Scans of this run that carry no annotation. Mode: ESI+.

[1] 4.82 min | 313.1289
-----
313.1310 [1.000]
241.1099 [0.264]
285.1001 [0.155]
240.1020 [0.083]
268.0971 [0.074]
213.1151 [0.052]
286.1076 [0.025]
285.1354 [0.024]
257.1048 [0.019]
284.0916 [0.017]
212.1069 [0.016]
298.1076 [0.015]
269.1047 [0.014]
-----

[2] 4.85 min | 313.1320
-----
313.1310 [1.000]
241.1098 [0.259]
285.0998 [0.149]
240.1022 [0.087]
268.0968 [0.083]
213.1146 [0.048]
285.1356 [0.027]
286.1076 [0.022]
257.1049 [0.020]
212.1066 [0.019]
284.0919 [0.015]
269.1051 [0.011]
298.1074 [0.008]
-----

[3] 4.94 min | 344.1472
-----
344.1496 [1.000]
298.1076 [0.832]
312.1233 [0.666]
266.0815 [0.505]
198.0916 [0.343]
240.1022 [0.207]
303.0709 [0.023]
254.1183 [0.020]
-----

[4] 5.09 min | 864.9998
-----
594.9760 [1.000]
106.0531 [0.948]
360.9729 [0.447]
463.9614 [0.251]
140.0168 [0.208]
342.9622 [0.142]
107.0566 [0.110]
324.9511 [0.109]
612.9835 [0.105]
481.9719 [0.085]
213.9627 [0.059]
105.0454 [0.056]
519.9308 [0.048]
108.0449 [0.045]
147.0793 [0.037]
531.0119 [0.033]
780.7306 [0.031]
107.0502 [0.031]
-----

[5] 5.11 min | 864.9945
-----
594.9766 [1.000]
106.0531 [0.993]
360.9723 [0.398]
463.9628 [0.244]
140.0167 [0.157]
342.9607 [0.136]
107.0566 [0.134]
213.9622 [0.085]
324.9510 [0.084]
481.9698 [0.072]
612.9810 [0.068]
378.9844 [0.052]
519.9244 [0.051]
531.0140 [0.051]
457.9801 [0.039]
237.9739 [0.038]
860.4540 [0.038]
105.0458 [0.036]
-----

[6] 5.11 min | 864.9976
-----
594.9759 [1.000]
106.0531 [0.959]
360.9731 [0.444]
463.9608 [0.250]
140.0165 [0.166]
107.0563 [0.154]
342.9624 [0.131]
324.9516 [0.087]
481.9701 [0.073]
612.9829 [0.072]
105.0452 [0.053]
213.9639 [0.051]
593.9601 [0.048]
108.0453 [0.047]
409.9546 [0.044]
409.3436 [0.039]
147.0788 [0.038]
254.9440 [0.036]
-----

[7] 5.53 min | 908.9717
-----
106.0530 [1.000]
624.9532 [0.615]
140.0165 [0.441]
108.0448 [0.234]
622.9524 [0.232]
156.0116 [0.149]
184.0745 [0.137]
267.0114 [0.099]
107.0560 [0.091]
285.0670 [0.086]
374.9608 [0.067]
549.9073 [0.065]
469.9485 [0.058]
376.9613 [0.054]
105.0453 [0.048]
215.0396 [0.047]
337.9455 [0.047]
251.7284 [0.044]
-----

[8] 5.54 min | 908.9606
-----
106.0530 [1.000]
624.9525 [0.558]
140.0166 [0.401]
622.9543 [0.225]
108.0449 [0.209]
156.0117 [0.181]
285.0656 [0.109]
184.0745 [0.090]
469.9475 [0.081]
107.0561 [0.073]
286.0673 [0.070]
269.0075 [0.063]
549.9008 [0.061]
93.0577 [0.060]
267.0080 [0.056]
191.0128 [0.052]
374.9625 [0.051]
376.9576 [0.045]
-----

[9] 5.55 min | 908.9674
-----
106.0530 [1.000]
624.9517 [0.583]
140.0165 [0.465]
622.9556 [0.231]
108.0448 [0.190]
184.0756 [0.131]
156.0119 [0.122]
469.9491 [0.106]
107.0568 [0.099]
267.0116 [0.090]
374.9632 [0.089]
285.0644 [0.066]
294.9905 [0.059]
130.0660 [0.054]
92.0507 [0.053]
216.0486 [0.047]
142.0123 [0.044]
286.0664 [0.044]
-----

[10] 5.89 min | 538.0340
-----
297.9402 [1.000]
466.9969 [0.863]
322.9720 [0.714]
305.9865 [0.665]
142.0687 [0.611]
350.9671 [0.608]
538.0347 [0.550]
351.9749 [0.449]
494.0434 [0.387]
290.9998 [0.357]
352.9820 [0.355]
296.9572 [0.306]
304.9793 [0.296]
423.0251 [0.293]
188.0739 [0.288]
279.9294 [0.283]
494.9920 [0.261]
308.0029 [0.261]
-----

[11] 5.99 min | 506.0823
-----
319.0150 [1.000]
506.0821 [0.703]
337.0260 [0.315]
265.9887 [0.236]
283.9992 [0.235]
291.0373 [0.099]
435.0452 [0.095]
303.0380 [0.051]
460.0946 [0.045]
78.1065 [0.022]
-----

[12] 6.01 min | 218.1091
-----
218.1091 [1.000]
203.0859 [0.236]
176.9723 [0.159]
135.9265 [0.074]
194.9418 [0.072]
153.9372 [0.070]
128.9510 [0.053]
149.0121 [0.032]
202.0770 [0.029]
194.9818 [0.028]
177.0072 [0.026]
212.9522 [0.021]
146.9617 [0.017]
99.9556 [0.014]
88.9689 [0.013]
157.1498 [0.013]
-----

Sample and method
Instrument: Q Exactive
Sample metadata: run type: pooled QC
Dataset: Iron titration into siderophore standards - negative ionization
